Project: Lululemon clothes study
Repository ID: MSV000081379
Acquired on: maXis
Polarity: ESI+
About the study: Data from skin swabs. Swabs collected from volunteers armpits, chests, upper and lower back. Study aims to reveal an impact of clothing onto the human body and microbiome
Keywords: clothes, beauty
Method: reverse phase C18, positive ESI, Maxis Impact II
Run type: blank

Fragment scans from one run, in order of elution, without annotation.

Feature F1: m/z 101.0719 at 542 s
101.0710: 999
101.1036: 245
101.5125: 272

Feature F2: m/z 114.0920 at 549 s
114.0917: 999

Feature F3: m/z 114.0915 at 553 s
114.0554: 138
114.0918: 999

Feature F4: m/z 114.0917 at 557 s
97.0656: 103
114.0904: 999

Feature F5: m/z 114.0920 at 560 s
113.7164: 85
113.9714: 200
114.0920: 999

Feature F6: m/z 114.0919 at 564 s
114.0919: 999

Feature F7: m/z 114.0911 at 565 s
114.0527: 158
114.0902: 999
114.1399: 164

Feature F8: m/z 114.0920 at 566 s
114.0528: 234
114.0914: 999

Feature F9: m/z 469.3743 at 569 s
133.0881: 237
182.0770: 175
190.8986: 175
223.0992: 263
243.8436: 202
267.1449: 149
268.1451: 149
304.9728: 149
309.7455: 166
333.0334: 184
353.8198: 140
394.4314: 53
423.1067: 123
426.8878: 114
427.2500: 210
431.0041: 149
433.0199: 131
469.3730: 999

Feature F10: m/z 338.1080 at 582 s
101.0577: 899
174.0048: 999
245.1172: 999
336.1407: 766
338.1130: 899

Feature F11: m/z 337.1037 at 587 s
82.9556: 73
181.0868: 56
250.1280: 98
250.1595: 108
318.9964: 56
319.2454: 42
326.1317: 49
335.1793: 129
337.1040: 999

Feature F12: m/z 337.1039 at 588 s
270.0890: 106
273.1479: 58
275.1725: 64
279.1609: 61
291.2577: 81
299.1237: 64
318.9572: 64
319.1849: 87
335.1819: 77
335.2941: 100
337.1041: 999

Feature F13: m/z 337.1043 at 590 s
125.0238: 81
129.0550: 57
188.9144: 49
217.0870: 36
217.1105: 52
265.1436: 47
279.1509: 42
296.2169: 62
296.3061: 44
320.2781: 68
335.1895: 65
335.2321: 55
337.1038: 999

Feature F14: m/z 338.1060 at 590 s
228.9945: 828
258.2176: 599
277.1316: 628
279.1177: 542
311.0717: 514
338.1102: 999

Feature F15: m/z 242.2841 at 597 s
184.8851: 118
198.8659: 54
242.2810: 999

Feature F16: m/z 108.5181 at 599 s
90.9421: 297
96.9894: 406
98.0144: 999
98.0810: 562
100.9576: 234
101.0116: 843

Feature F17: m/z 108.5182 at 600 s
77.9915: 153
89.0079: 202
89.9648: 246
96.0113: 202
98.0143: 999
99.0067: 191
100.0134: 388

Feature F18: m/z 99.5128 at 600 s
79.9969: 654
87.0051: 465
88.0036: 844
88.0235: 723
92.9529: 689
97.0090: 999
97.0287: 568
97.9568: 379
98.0095: 586
